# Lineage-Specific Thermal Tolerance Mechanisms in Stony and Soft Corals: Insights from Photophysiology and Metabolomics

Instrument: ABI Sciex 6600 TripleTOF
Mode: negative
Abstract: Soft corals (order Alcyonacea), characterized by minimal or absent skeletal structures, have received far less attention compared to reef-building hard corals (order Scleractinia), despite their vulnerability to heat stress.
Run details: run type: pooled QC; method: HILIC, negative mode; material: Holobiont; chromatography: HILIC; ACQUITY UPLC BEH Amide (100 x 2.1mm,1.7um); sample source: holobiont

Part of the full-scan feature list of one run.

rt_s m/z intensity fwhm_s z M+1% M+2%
83 527.255 2.9e3 7 - - -
84 813.548 4.1e4 7 1 43 16
84 786.528 3.5e4 8 1 51 48
84 419.165 3.4e4 26 1 19 -
84 231.106 1.3e4 31 - - -
84 323.075 5.5e3 11 - - -
84 407.132 5.1e3 3 - - -
84 939.601 4.4e3 9 - - -
84 544.162 3.5e3 8 - - -
84 402.153 3.1e3 7 - - -
85 268.082 2.0e4 27 - - -
85 383.206 1.8e4 8 1 22 -
85 810.572 1.4e4 7 - - -
85 796.556 7.1e3 9 1 65 -
85 903.551 6.3e3 27 - - -
85 864.490 2.9e3 5 - - -
85 349.088 1.7e4 15 1 24 -
85 279.074 1.7e4 28 - - -
85 991.567 1.1e4 8 - - -
85 237.113 1.0e4 12 - - -
85 246.068 9.6e3 3 - - -
85 99.009 9.3e3 36 - - -
85 297.082 8.2e3 27 - - -
85 360.225 3.6e3 14 - - -
85 137.035 2.8e3 5 - - -
85 1015.564 2.8e3 6 - - -
86 736.536 4.3e4 8 1 45 14
86 405.134 4.1e4 15 - - -
86 322.069 2.5e4 14 - - -
86 799.532 2.2e4 7 1 48 14
86 866.562 1.9e4 7 1 52 -
86 563.319 6.6e3 9 - - -
86 581.173 5.9e3 11 - - -
86 857.587 5.8e3 5 - - -
86 283.154 5.8e3 7 - - -
86 784.514 5.8e3 7 - - -
86 496.254 4.8e3 7 - - -
86 599.299 4.1e3 5 - - -
86 1078.596 3.9e3 19 - - -
86 309.095 3.6e3 7 - - -
86 1101.601 3.3e3 9 - - -
86 657.246 3.2e3 9 - - -
86 664.354 2.9e3 4 - - -
86 159.029 2.5e3 7 - - -
87 772.513 2.0e4 8 1 64 60
87 623.338 8.5e3 7 - - -
87 329.175 6.5e3 8 - - -
87 621.285 4.3e3 7 - - -
87 517.203 3.0e3 3 - - -
87 681.348 1.7e4 8 1 34 -
87 1073.567 1.5e4 18 1 57 -
87 185.043 1.5e4 30 - - -
87 395.242 1.2e4 24 - - -
87 261.055 1.1e4 32 - - -
87 324.067 9.9e3 15 - - -
87 375.216 8.8e3 36 - - -
87 1047.556 6.0e3 18 1 50 -
87 725.208 5.7e3 23 1 46 -
87 395.170 5.3e3 22 - - -
87 928.671 4.4e3 14 - - -
87 826.536 4.0e3 4 1 77 -
87 601.296 3.7e3 6 - - -
87 192.029 3.7e3 59 - - -
87 626.316 2.8e3 3 - - -
88 1049.568 2.9e4 23 1 58 35
88 341.086 2.3e4 29 - - -
88 437.122 1.9e4 26 1 25 25
88 609.347 1.7e4 9 1 40 -
88 655.332 1.6e4 13 1 36 -
88 840.546 1.1e4 5 1 55 -
88 607.331 1.0e4 9 1 47 -
88 603.301 7.4e3 8 - - -
88 686.239 6.4e3 9 - - -
88 605.317 5.4e3 10 - - -
88 336.039 5.1e3 5 - - -
88 360.105 4.0e3 11 - - -
88 708.504 3.5e3 4 - - -
88 1053.601 3.4e3 5 - - -
88 389.084 2.8e3 5 - - -
88 188.028 2.7e3 7 - - -
89 175.017 9.1e3 9 - - -
89 477.299 6.1e3 7 - - -
89 633.344 5.1e3 9 - - -
89 1027.583 3.4e3 5 - - -
89 390.103 3.1e4 6 - - -
90 254.033 2.4e4 25 - - -
90 171.028 5.3e3 5 - - -
90 1022.558 4.9e3 9 - - -
91 173.008 5.1e3 32 - - -
91 389.196 3.6e3 17 - - -
91 352.220 2.8e3 13 - - -
91 266.150 1.1e4 73 - - -
91 228.050 7.3e3 22 - - -
91 366.095 6.0e3 18 - - -
91 575.333 5.0e3 3 - - -
91 205.035 4.0e3 16 - - -
91 209.057 3.3e3 20 - - -
91 359.109 3.2e3 3 - - -
91 857.601 3.1e3 3 - - -
91 497.170 2.8e3 7 - - -
92 1020.554 1.8e4 24 - - -
92 995.538 1.6e4 26 - - -
92 142.014 1.4e4 16 - - -
92 576.295 8.0e3 9 - - -
92 337.102 6.0e3 29 - - -
92 551.283 4.9e3 9 - - -
92 407.124 4.6e3 9 - - -
92 515.319 4.5e3 6 - - -
92 710.521 3.6e3 8 - - -
92 997.552 3.6e3 20 - - -
93 491.320 2.0e4 7 1 29 -
93 551.340 1.9e4 8 - - -
93 595.331 1.8e4 6 1 29 -
93 554.310 1.0e4 7 - - -
93 255.041 5.9e3 10 - - -
93 283.066 4.7e3 14 - - -
93 923.542 4.1e3 9 - - -
93 527.292 1.1e4 6 - - -
93 114.936 1.0e4 74 - - -
93 198.040 8.8e3 20 - - -
93 346.092 6.2e3 18 - - -
93 271.057 5.0e3 24 - - -
93 124.004 4.5e3 23 - - -
93 244.027 4.0e3 27 - - -
94 275.201 2.6e4 7 1 21 -
94 993.537 2.4e4 29 1 93 -
94 75.009 2.2e4 28 - - -
94 253.092 2.1e4 10 - - -
94 593.315 1.5e4 7 1 36 -
94 549.323 1.4e4 7 - - -
94 1021.558 1.2e4 20 1 46 -
94 273.186 9.9e3 7 - - -
94 122.975 8.8e3 53 - - -
94 558.291 8.3e3 9 - - -
94 911.436 6.0e3 6 - - -
94 223.029 4.0e3 94 - - -
94 909.424 3.5e3 5 - - -
94 420.136 3.0e3 6 - - -
95 489.306 1.9e4 8 1 31 -
95 523.257 1.7e4 9 - - -
95 232.045 1.6e4 18 - - -
95 347.258 1.6e4 6 1 20 -
95 1059.552 1.3e4 15 1 61 -
95 967.518 1.2e4 25 1 61 70
95 487.288 1.0e4 8 - - -
95 591.301 7.6e3 5 - - -
95 376.088 6.0e3 23 - - -
95 157.012 4.1e3 12 - - -
95 253.216 3.5e3 17 - - -
95 186.113 3.4e3 6 - - -
95 582.210 3.3e3 9 - - -
95 623.167 3.2e3 4 - - -
95 637.284 3.1e3 3 - - -
95 367.114 2.7e4 52 - - -
95 401.148 2.3e4 24 1 20 -
95 243.017 2.1e4 17 - - -
95 699.358 7.2e3 25 - - -
95 353.134 6.6e3 30 - - -
95 1033.537 6.1e3 22 1 58 -
95 565.331 4.9e3 12 - - -
95 526.284 4.6e3 9 - - -
95 525.131 4.3e3 7 - - -
95 171.102 4.3e3 14 - - -
95 692.387 4.2e3 18 - - -
95 1013.570 3.6e3 5 - - -
96 501.308 3.8e4 11 1 32 -
96 1035.551 2.9e4 26 1 62 35
96 336.225 2.1e4 11 - - -
96 996.542 8.5e3 25 - - -
96 317.211 5.9e3 7 - - -
96 737.415 5.6e3 19 - - -
96 425.118 4.6e3 18 - - -
96 741.515 3.8e3 5 - - -
96 904.553 3.3e3 23 - - -
97 467.140 2.1e4 26 1 24 -
97 589.284 1.5e4 9 1 40 -
97 379.107 8.6e3 11 - - -
97 521.251 7.1e3 7 - - -
97 276.063 5.1e3 12 - - -
97 570.193 5.1e3 11 - - -
97 449.131 5.0e3 4 - - -
97 368.215 4.2e3 8 - - -
97 232.027 3.1e3 7 - - -
97 485.274 2.0e4 9 1 25 -
97 545.292 1.9e4 4 1 28 -
97 587.165 1.6e4 26 - - -
97 387.135 1.1e4 21 - - -
97 523.309 8.5e3 5 - - -
97 567.307 7.8e3 9 1 34 -
97 398.103 5.5e3 11 - - -
97 203.056 5.3e3 16 - - -
97 414.096 4.9e3 12 - - -
98 230.069 1.5e4 53 - - -
98 463.290 1.0e4 8 - - -
98 267.097 8.1e3 18 - - -
98 394.226 7.7e3 24 - - -
98 345.092 7.6e3 12 - - -
98 353.097 6.1e3 32 - - -
98 393.227 6.1e3 24 - - -
98 483.267 5.1e3 13 - - -
